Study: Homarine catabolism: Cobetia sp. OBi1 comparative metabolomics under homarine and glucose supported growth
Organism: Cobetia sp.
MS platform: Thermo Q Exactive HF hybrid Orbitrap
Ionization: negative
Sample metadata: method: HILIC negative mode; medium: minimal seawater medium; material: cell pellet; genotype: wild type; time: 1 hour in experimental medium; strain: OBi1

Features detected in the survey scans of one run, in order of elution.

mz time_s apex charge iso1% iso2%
125.023 658 7.8e4 - - -
239.023 658 5.4e4 - - -
135.055 658 5.4e4 - - -
115.014 658 4.2e4 - - -
105.045 658 2.6e5 - - -
121.051 658 2.1e5 - - -
130.040 658 2.0e5 - - -
163.062 658 2.0e5 - - -
134.035 658 2.0e5 - - -
118.040 658 1.9e5 - - -
148.051 658 1.9e5 - - -
171.067 658 1.8e5 - - -
133.051 658 1.8e5 - - -
90.009 658 1.7e5 - - -
122.035 658 1.6e5 - - -
123.055 658 1.6e5 - - -
110.035 658 1.3e5 - - -
150.066 658 1.2e5 - - -
186.078 658 1.2e5 - - -
198.078 658 1.1e5 - - -
175.061 658 1.1e5 - - -
189.078 658 1.0e5 - - -
162.066 658 1.0e5 - - -
147.066 658 9.9e4 - - -
228.070 658 9.2e4 - - -
108.019 658 8.8e4 - - -
144.056 658 8.7e4 - - -
93.008 658 8.2e4 - - -
96.056 658 8.1e4 - - -
146.071 658 7.9e4 - - -
173.083 658 7.1e4 - - -
177.078 658 6.8e4 - - -
187.062 658 6.7e4 - - -
116.024 658 6.6e4 - - -
94.962 658 6.2e4 - - -
97.028 658 4.9e4 - - -
298.114 658 4.7e4 - - -
447.121 658 4.3e4 - - -
93.000 658 4.1e4 - - -
78.918 659 1.9e5 - - -
136.051 659 1.8e5 - - -
225.061 659 1.7e5 - - -
210.931 659 1.7e5 - - -
124.051 659 1.3e5 - - -
97.040 659 1.2e5 - - -
93.045 659 1.2e5 - - -
325.113 659 1.1e5 - - -
134.864 659 1.1e5 - - -
137.035 659 8.6e4 - - -
149.045 659 7.4e4 - - -
129.055 659 6.6e4 - - -
190.073 659 5.9e4 - - -
129.030 659 5.6e4 - - -
169.098 659 3.8e4 - - -
165.040 659 3.7e4 - - -
159.011 659 3.3e4 - - -
158.059 660 2.3e5 - - -
315.131 660 1.2e5 - - -
415.103 660 5.8e4 - - -
339.130 660 4.6e4 - - -
144.038 660 4.6e4 - - -
157.097 660 4.5e4 - - -
211.082 660 4.1e4 - - -
68.024 660 3.8e4 - - -
220.057 660 3.7e4 - - -
346.056 661 1.6e5 - - -
213.017 661 1.5e5 - - -
78.966 661 8.3e4 - - -
361.008 661 8.0e4 - - -
118.980 661 6.6e4 - - -
293.176 661 4.2e4 - - -
241.044 661 4.2e4 - - -
211.277 661 3.8e4 - - -
77.968 662 1.1e5 - - -
298.990 662 6.0e4 - - -
429.505 662 4.5e4 - - -
429.490 662 4.0e4 - - -
359.108 662 3.8e4 - - -
239.065 663 6.6e4 - - -
206.163 663 4.3e4 - - -
153.016 663 3.9e4 - - -
111.008 663 3.8e4 - - -
155.058 664 2.7e5 - - -
338.129 664 1.8e5 - - -
179.043 664 1.6e5 - - -
140.985 664 1.6e5 - - -
351.041 664 1.4e5 - - -
409.004 664 1.1e5 - - -
99.044 664 5.9e4 - - -
317.000 664 5.2e4 - - -
148.990 665 6.0e4 - - -
206.049 665 5.4e4 - - -
122.024 665 4.2e4 - - -
99.925 665 3.6e4 - - -
221.154 665 3.1e4 - - -
170.996 667 3.9e4 - - -
212.877 667 3.5e4 - - -
94.740 667 3.2e4 - - -
194.905 667 2.4e5 - - -
353.060 667 2.4e5 - - -
155.946 667 9.8e4 - - -
266.071 667 7.0e4 - - -
94.996 667 6.9e4 - - -
76.987 667 6.8e4 - - -
353.009 667 6.2e4 - - -
90.009 667 4.9e4 - - -
101.034 667 4.5e4 - - -
190.073 667 4.4e4 - - -
233.924 667 4.0e4 - - -
138.030 667 3.7e4 - - -
93.000 667 3.6e4 - - -
144.056 667 3.6e4 - - -
239.140 667 3.6e4 - - -
221.012 667 3.5e4 - - -
142.050 667 3.2e4 - - -
540.054 668 1.2e5 - - -
284.099 668 1.2e5 - - -
117.928 668 7.0e4 - - -
333.024 668 5.1e4 - - -
128.009 668 5.0e4 - - -
311.902 668 3.2e4 - - -
194.939 669 9.1e4 - - -
286.912 669 7.0e4 - - -
292.892 669 7.0e4 - - -
156.943 669 6.2e4 - - -
313.931 669 5.2e4 - - -
325.185 669 4.1e4 - - -
234.921 669 3.8e4 - - -
116.024 669 3.4e4 - - -
174.954 670 2.7e5 - - -
278.001 670 1.1e5 - - -
354.063 670 3.6e4 - - -
310.902 671 1.1e5 - - -
117.091 671 4.0e4 - - -
272.883 671 4.0e4 - - -
254.698 671 3.3e4 - - -
235.953 672 1.3e5 - - -
164.071 673 1.1e5 - - -
326.098 673 5.1e4 - - -
362.022 674 8.2e4 - - -
90.970 674 5.8e4 - - -
121.051 675 1.6e5 - - -
156.996 675 1.4e5 - - -
134.046 675 8.1e4 - - -
98.973 675 5.6e4 - - -
227.097 675 5.2e4 - - -
172.007 675 4.4e4 - - -
209.934 675 3.8e4 - - -
227.202 675 3.3e4 - - -
326.109 676 7.4e4 - - -
236.030 676 4.7e4 - - -
132.029 676 3.5e4 - - -
300.980 676 3.2e4 - - -
126.055 676 3.2e4 - - -
218.067 676 3.1e4 - - -
170.045 677 1.8e5 - - -
100.076 677 9.3e4 - - -
131.035 677 7.1e4 - - -
90.009 677 6.3e4 - - -
377.002 677 5.9e4 - - -
61.004 677 5.7e4 - - -
162.067 677 5.4e4 - - -
405.066 677 3.7e4 - - -
231.098 677 3.4e4 - - -
383.084 678 2.2e5 - - -
388.014 678 1.4e5 - - -
397.988 678 1.3e5 - - -
216.052 678 8.0e4 - - -
121.040 678 6.6e4 - - -
76.987 678 4.7e4 - - -
93.523 678 4.1e4 - - -
339.904 679 1.4e5 - - -
147.029 679 1.4e5 - - -
103.014 679 4.2e4 - - -
61.115 680 1.5e5 - - -
429.105 680 7.7e4 - - -
107.933 680 5.9e4 - - -
169.031 680 5.0e4 - - -
451.087 681 5.0e4 - - -
361.102 682 2.3e5 - - -
116.933 682 1.2e5 - - -
116.071 682 1.0e5 - - -
114.935 682 2.5e5 - - -
146.012 683 2.7e5 - - -
199.170 683 6.8e4 - - -
61.017 684 2.2e5 - - -
146.138 684 1.1e5 - - -
331.055 684 1.0e5 - - -
131.035 684 7.0e4 - - -
61.009 684 6.8e4 - - -
183.970 684 6.3e4 - - -
103.998 684 6.2e4 - - -
249.970 684 5.8e4 - - -
97.972 684 4.4e4 - - -
61.115 685 2.2e5 - - -
145.589 685 1.7e5 - - -
146.503 685 1.5e5 - - -
227.092 685 1.1e5 - - -
129.031 685 9.3e4 - - -
337.906 686 2.8e5 - - -
